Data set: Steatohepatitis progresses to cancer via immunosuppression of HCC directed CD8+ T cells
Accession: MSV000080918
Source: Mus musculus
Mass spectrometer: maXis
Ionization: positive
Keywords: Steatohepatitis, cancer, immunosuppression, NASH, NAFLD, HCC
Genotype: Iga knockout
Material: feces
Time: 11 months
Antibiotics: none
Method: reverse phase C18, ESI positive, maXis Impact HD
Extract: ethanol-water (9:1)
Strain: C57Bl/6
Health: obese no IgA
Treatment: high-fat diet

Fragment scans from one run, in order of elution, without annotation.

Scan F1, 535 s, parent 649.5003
131.0849 13
152.0834 12
155.0106 13
209.1520 13
219.1290 12
235.1773 13
239.0875 14
264.2711 17
317.2524 14
319.1938 13
319.2259 27
321.2408 999
322.2435 213
322.2729 196
323.2573 34
350.2773 13
351.2524 255
352.2550 52
353.2578 22
421.0335 13
483.8383 24
538.3925 15
630.6095 15
631.4464 14
646.3651 21
646.4354 26
647.3864 13
647.4488 57

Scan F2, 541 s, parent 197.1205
81.0668 87
93.0689 156
99.0823 143
100.9893 104
119.0023 100
131.0025 604
133.1042 148
135.1157 104
139.1110 113
143.1122 52
149.0094 999
151.1289 100
166.9788 135
167.0244 647
168.0302 100
185.0300 135
197.1206 573

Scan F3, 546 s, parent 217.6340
79.0531 60
81.0687 188
83.0824 80
95.0865 129
100.9908 73
105.0484 48
109.0980 41
121.0985 60
123.1152 39
130.0716 48
131.0014 544
149.0095 430
153.0051 41
153.1327 78
162.1356 39
164.9768 53
166.9975 60
167.0220 487
171.0793 60
175.1561 99
177.0081 48
193.1331 46
197.1227 884
206.0998 78
206.1285 999
215.1311 62
216.1088 41

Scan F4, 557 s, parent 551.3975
131.0029 50
137.1334 15
149.0128 44
175.1486 19
184.0746 118
197.1200 66
206.1275 88
223.0513 20
243.1453 46
245.2267 17
263.2377 35
319.1973 107
320.1991 15
337.2079 263
337.2810 21
338.2105 47
339.2132 17
355.2214 31
374.2597 999
374.7619 431
375.2631 122
375.7603 18
376.2601 18
393.2289 21
394.7687 15
549.3351 26
549.3653 37
551.3942 113

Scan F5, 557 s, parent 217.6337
79.0517 70
81.0686 39
84.9947 31
95.0839 51
96.0940 37
98.9763 38
101.9927 37
109.1006 37
112.9925 33
114.9931 37
127.1136 31
131.0006 395
136.0889 35
149.0128 402
149.1335 75
151.0226 33
151.1534 42
163.1445 47
165.1514 37
167.0252 159
175.1489 33
179.1412 33
185.0377 148
197.0629 43
197.1222 655
198.1231 33
204.8845 49
206.1257 999

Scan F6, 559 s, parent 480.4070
85.0252 64
109.0991 33
147.1169 32
157.1039 36
165.1675 33
168.1053 35
173.0905 32
177.1242 33
189.0895 47
189.1669 38
191.1050 33
195.1819 43
203.1515 33
234.0930 32
245.1579 34
308.3364 80
333.2443 39
341.3086 62
351.2581 69
363.2521 44
443.3055 35
445.3311 46
447.3542 50
461.3979 42
477.3192 94
478.3036 38
478.3891 40
480.4089 999

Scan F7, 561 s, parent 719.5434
124.9980 13
184.0751 96
185.0733 13
229.1530 16
229.2005 17
363.1769 12
363.2480 25
364.2883 15
365.2675 245
366.2722 62
367.2827 20
368.2600 58
368.7582 27
374.2545 20
377.2159 29
377.2673 999
378.2724 241
379.2819 33
380.2766 14
382.2309 15
545.4039 18
545.8953 16
551.3898 16
594.4325 12
716.4633 19
716.5491 13
717.4133 19
717.4937 51

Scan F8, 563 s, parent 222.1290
79.0502 110
81.0652 82
98.9582 115
107.0867 101
117.0665 101
119.0286 92
121.0974 101
129.0660 119
131.0837 110
132.0036 124
135.1187 96
141.1279 101
149.0113 358
151.0479 119
151.1136 87
161.1356 124
166.9791 82
167.0206 87
177.0542 87
180.1277 105
185.1134 229
186.1274 160
200.1150 124
204.0832 165
213.0810 119
222.1259 999

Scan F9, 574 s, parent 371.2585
95.0747 23
106.0521 16
107.0842 28
109.1023 21
116.0729 16
149.0137 18
149.0940 18
159.1204 18
160.1153 21
177.0900 17
203.1024 21
256.7532 35
263.2393 30
287.2382 28
307.2806 23
311.2629 49
311.2950 232
319.2547 23
331.2148 36
337.2820 25
341.2374 21
343.2702 17
350.2599 133
350.7876 37
369.1956 21
369.2420 36
369.3562 32
371.2575 999

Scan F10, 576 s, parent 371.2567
81.0632 36
86.0942 23
87.0974 19
95.0863 26
111.1214 19
112.0278 69
121.0350 20
131.0022 58
132.1052 31
134.0858 19
149.0136 41
223.0481 40
231.1465 43
295.1930 25
311.2960 185
312.2986 18
313.2066 81
331.2104 89
332.2242 29
337.2723 20
350.2585 830
350.7609 208
351.2658 45
351.7692 55
352.2611 21
369.2326 31
369.3159 25
371.2581 999

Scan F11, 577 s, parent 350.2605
83.0859 25
85.1000 77
95.0851 29
97.0990 26
99.1167 28
109.0999 49
112.0284 59
123.1177 45
131.0005 43
137.1312 31
149.0136 63
151.1475 30
167.0233 25
223.0477 41
231.1454 57
239.2380 472
240.2434 96
257.2476 58
258.2531 43
295.1955 56
313.2094 117
313.2752 999
314.2788 212
331.2151 166
331.2856 562
332.2900 155
348.2629 67
350.2607 717

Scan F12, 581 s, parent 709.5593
353.2680 999
354.2715 197
355.2749 28
363.2696 31
363.7658 16
376.2726 16
377.2668 41
379.2219 14
379.2830 899
380.2866 191
381.2858 18
528.4081 19
528.9099 12
541.4091 18
541.9147 12

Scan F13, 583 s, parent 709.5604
223.0494 11
231.1458 23
331.2142 12
339.2223 11
350.2622 16
353.2677 999
354.2711 196
355.2730 24
363.2672 75
363.7686 19
364.2697 11
376.2768 23
379.2838 806
380.2872 195
381.2892 17
528.4071 22
528.9099 14
541.4148 25
541.9144 21

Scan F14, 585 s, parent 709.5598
231.1446 12
350.2711 12
353.2679 999
354.2712 216
355.2770 23
363.2704 18
363.7704 12
376.2767 20
376.7807 12
379.2835 859
380.2868 200
381.2885 28
528.4062 15
541.4191 13

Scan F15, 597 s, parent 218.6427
95.0835 41
109.0989 145
112.9900 65
118.9990 67
121.1010 78
123.1147 36
131.0023 406
148.0928 67
149.0166 342
151.1132 36
159.1201 67
167.0245 228
177.1043 28
198.1235 116
207.0562 72
207.1333 999
216.1336 78
217.1059 228

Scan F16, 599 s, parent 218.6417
83.9857 57
95.0833 71
96.0898 59
98.9747 50
110.1116 84
111.1075 75
112.9925 46
121.1009 178
130.9678 71
131.0008 271
135.1106 57
149.0130 576
149.1321 36
150.0135 75
165.1650 66
167.0209 125
168.0266 55
191.1786 46
198.1313 96
207.1337 999
207.2097 36
207.8052 43
208.1392 68
210.1143 84
216.1408 228
217.1006 100

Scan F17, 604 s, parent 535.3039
79.0572 15
104.1047 21
109.0964 21
119.0834 23
120.0855 22
121.0993 19
133.0681 35
135.1150 16
140.0652 14
157.1047 18
184.0754 35
240.1781 18
256.9273 15
291.2132 15
295.1840 17
362.2787 17
379.7453 18
397.3589 25
435.3352 19
487.3360 14
491.3820 17
515.3683 33
516.3801 15
517.3991 32
532.3725 171
532.7949 15
533.3803 270
535.3048 999

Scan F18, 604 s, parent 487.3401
81.0684 24
118.0864 24
151.1520 19
187.1535 17
206.0891 22
207.1411 18
218.7489 18
223.1596 18
261.1546 20
262.1572 22
279.2331 49
290.1882 27
318.2045 20
334.4038 19
355.6788 24
357.2435 19
361.2802 19
405.2934 19
409.3297 20
416.1584 19
469.3322 42
470.3313 18
471.3524 21
484.3114 46
484.3846 192
485.3311 512
485.3593 631
487.3427 999

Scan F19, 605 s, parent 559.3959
124.9997 44
129.0710 34
135.0802 50
140.0711 30
179.0717 44
184.0751 27
219.1342 37
220.1389 26
221.0535 28
245.2319 43
265.1405 29
289.2208 32
292.1251 40
346.2450 29
353.2757 29
469.3357 29
496.3792 26
523.4458 38
539.3860 35
539.4740 39
541.3820 44
542.3958 72
556.2505 28
556.3762 121
556.4227 30
557.3811 776
557.4601 89
559.3986 999

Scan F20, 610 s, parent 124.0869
80.0479 55
124.0867 999

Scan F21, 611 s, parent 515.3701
121.0643 29
166.0903 32
183.1214 29
191.0729 37
191.1057 67
197.0813 58
262.1622 34
279.2334 34
291.1929 28
292.1728 41
292.2030 49
337.2538 36
346.2224 33
349.2697 42
356.2867 44
459.2825 28
471.3546 33
495.3522 65
495.4108 35
497.3688 85
498.3451 29
499.3773 49
501.4151 44
512.3442 252
512.4557 50
513.2659 30
513.3588 986
515.3712 999

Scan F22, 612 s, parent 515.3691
104.1053 24
121.1004 25
123.0458 21
159.1174 24
178.0955 26
203.1790 29
210.0912 30
223.1721 21
235.0969 20
246.1569 19
273.1773 29
317.2107 25
339.2684 26
349.7782 32
354.2687 26
356.2786 68
360.2174 22
360.2644 28
402.2245 20
403.2875 19
408.2765 19
449.2691 19
497.3586 62
511.7757 22
512.3445 109
512.5145 29
513.3553 728
515.3713 999

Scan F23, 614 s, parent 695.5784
200.9938 39
240.1241 47
243.2189 35
274.1501 48
311.1855 39
336.7806 60
337.2746 47
339.2887 791
340.2954 127
341.2958 36
347.2560 41
354.2475 45
371.2518 40
376.3271 58
377.2631 117
379.2317 36
379.2824 999
380.2863 379
381.2934 70
444.2471 35
577.3162 36
622.6837 35
659.2880 264
659.3511 36
660.2930 60
692.5620 67
693.4368 46
693.5662 201

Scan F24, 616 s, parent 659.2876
120.0838 30
149.0968 16
185.1151 19
223.1259 17
282.2806 22
338.0298 22
339.2889 705
340.2929 164
341.3030 81
345.2267 25
345.7588 17
347.2613 148
348.2616 27
429.0526 17
501.3453 18
501.8913 17
583.2487 19
593.2316 17
612.5058 20
639.3265 28
639.4548 25
655.4544 45
655.4928 30
656.4594 90
656.5080 45
657.4697 178
657.5444 52
659.2900 999

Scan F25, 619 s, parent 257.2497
75.0463 67
82.0742 44
83.0498 42
95.0854 55
97.0626 55
103.0760 53
112.1180 67
121.0996 63
122.0848 48
129.0938 55
145.1231 51
161.1344 40
172.0817 36
203.1653 48
236.1389 84
239.1456 36
241.1438 51
255.2038 53
257.2511 999

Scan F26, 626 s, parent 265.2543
81.0693 34
83.0834 29
85.1001 18
93.0698 42
95.0866 57
97.0637 29
97.1009 62
107.0670 21
107.0852 22
109.1015 33
111.0793 23
111.1166 45
121.1007 83
123.1177 34
125.0969 54
135.1176 99
137.1317 29
139.1102 24
149.1313 63
163.1502 31
165.1648 48
177.1651 45
191.1805 18
205.1973 20
221.1350 17
247.2435 348
248.2443 102
265.2555 999

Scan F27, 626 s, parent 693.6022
351.2195 12
351.2883 999
352.2926 204
353.2958 30
363.2867 58
364.2899 21
365.3043 637
366.3102 126
367.2645 24
367.3105 28
691.4658 17
691.5165 21

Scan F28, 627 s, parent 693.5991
282.2796 11
351.2884 999
352.2920 212
353.2968 14
354.2827 11
355.2996 12
363.2891 58
365.3036 642
366.3066 139
367.3088 25
690.5161 14
690.5950 10
691.4821 18
691.5198 32

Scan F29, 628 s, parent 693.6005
349.2736 13
351.2883 999
352.2924 212
353.2931 28
363.2933 88
364.2949 26
365.3037 546
366.3089 128
367.3106 17
690.4728 12
691.4684 24
691.5173 26

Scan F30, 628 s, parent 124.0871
84.0544 115
124.0863 999
